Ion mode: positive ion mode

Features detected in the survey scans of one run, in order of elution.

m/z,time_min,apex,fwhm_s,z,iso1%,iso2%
507.462,15.30,1.3e1,4,-,-,-
113.522,15.30,1.2e1,6,-,-,-
373.109,15.30,1.0e1,4,-,-,-
453.791,15.31,2.9e1,4,-,-,-
625.265,15.31,2.2e1,3,-,-,-
605.604,15.31,2.2e1,5,-,-,-
565.556,15.31,2.1e1,4,-,-,-
553.554,15.31,1.9e1,10,-,-,-
579.551,15.31,1.6e1,8,-,-,-
548.527,15.31,4.4e1,11,-,-,-
608.603,15.31,3.4e1,9,-,-,-
115.972,15.31,3.2e1,3,-,-,-
110.022,15.31,1.9e1,19,-,-,-
541.563,15.31,1.6e1,3,-,-,-
492.456,15.31,1.5e1,6,-,-,-
599.409,15.31,1.4e1,7,-,-,-
548.518,15.32,3.8e1,12,-,-,-
602.562,15.32,2.4e1,5,-,-,-
117.961,15.32,2.0e1,4,-,-,-
535.509,15.32,1.7e1,5,-,-,-
642.610,15.32,1.5e1,4,-,-,-
512.515,15.33,3.2e1,5,-,-,-
587.541,15.33,1.4e1,4,-,-,-
569.565,15.33,1.3e1,4,-,-,-
578.566,15.34,3.9e1,8,-,-,-
580.584,15.34,3.4e1,11,-,-,-
620.619,15.34,2.9e1,4,-,-,-
632.617,15.34,2.3e1,3,-,-,-
558.498,15.34,1.4e1,4,-,-,-
187.991,15.34,1.0e1,9,-,-,-
142.993,15.35,3.5e1,5,-,-,-
540.561,15.35,3.2e1,4,-,-,-
286.909,15.35,2.0e1,5,-,-,-
478.438,15.35,1.3e1,8,-,-,-
584.618,15.35,1.2e1,3,-,-,-
339.350,15.35,1.2e1,6,-,-,-
486.499,15.35,8.1e0,3,-,-,-
630.598,15.36,2.2e1,6,-,-,-
575.545,15.36,1.6e1,4,-,-,-
509.485,15.36,1.5e1,9,-,-,-
590.566,15.36,3.7e1,10,-,-,-
482.478,15.36,2.4e1,3,-,-,-
284.917,15.37,3.7e1,8,-,-,-
591.584,15.37,2.1e1,6,-,-,-
422.373,15.37,1.6e1,5,-,-,-
113.519,15.37,1.3e1,6,-,-,-
560.517,15.38,2.6e1,12,-,-,-
663.651,15.38,1.8e1,4,-,-,-
565.554,15.39,2.9e1,5,-,-,-
313.914,15.39,2.5e1,5,-,-,-
593.578,15.39,1.8e1,3,-,-,-
702.681,15.39,1.3e1,8,-,-,-
186.988,15.40,3.9e1,7,-,-,-
600.543,15.40,1.7e1,3,-,-,-
623.637,15.40,1.4e1,5,-,-,-
338.349,15.41,3.6e1,7,-,-,-
142.997,15.41,3.3e1,5,-,-,-
114.015,15.41,1.8e1,2,-,-,-
649.651,15.41,1.7e1,4,-,-,-
137.969,15.41,1.3e1,3,-,-,-
101.967,15.41,1.2e1,4,-,-,-
623.628,15.42,2.4e1,6,-,-,-
928.255,15.42,1.5e1,5,-,-,-
564.552,15.42,5.1e1,4,-,-,-
568.585,15.42,3.8e1,4,-,-,-
245.889,15.42,3.6e1,8,-,-,-
566.564,15.43,4.2e1,14,-,-,-
534.508,15.43,3.9e1,19,-,-,-
551.538,15.43,3.0e1,12,-,-,-
146.987,15.43,2.8e1,4,-,-,-
616.579,15.43,2.7e1,7,-,-,-
498.497,15.43,1.8e1,4,-,-,-
536.527,15.44,4.3e1,9,-,-,-
526.544,15.44,3.4e1,5,-,-,-
512.522,15.44,2.7e1,6,-,-,-
715.202,15.44,2.0e1,4,-,-,-
507.268,15.45,4.7e1,10,-,-,-
660.637,15.45,3.2e1,6,-,-,-
526.528,15.45,2.9e1,7,-,-,-
601.549,15.45,1.5e1,4,-,-,-
554.552,15.46,4.8e1,3,-,-,-
522.518,15.46,3.1e1,4,-,-,-
145.957,15.46,2.5e1,6,-,-,-
539.523,15.46,2.0e1,4,-,-,-
558.501,15.46,1.8e1,4,-,-,-
698.672,15.46,1.6e1,4,-,-,-
524.526,15.47,4.3e1,7,-,-,-
138.983,15.47,3.1e1,12,-,-,-
586.539,15.47,2.9e1,6,-,-,-
637.630,15.47,1.9e1,9,-,-,-
558.518,15.47,1.6e1,7,-,-,-
659.631,15.47,1.6e1,10,-,-,-
223.996,15.47,4.5e1,6,-,-,-
632.615,15.47,3.6e1,12,-,-,-
604.589,15.47,3.4e1,4,-,-,-
648.638,15.47,3.0e1,12,-,-,-
146.984,15.47,2.8e1,6,-,-,-
480.462,15.47,2.2e1,4,-,-,-
102.133,15.47,2.1e1,10,-,-,-
456.465,15.47,1.4e1,5,-,-,-
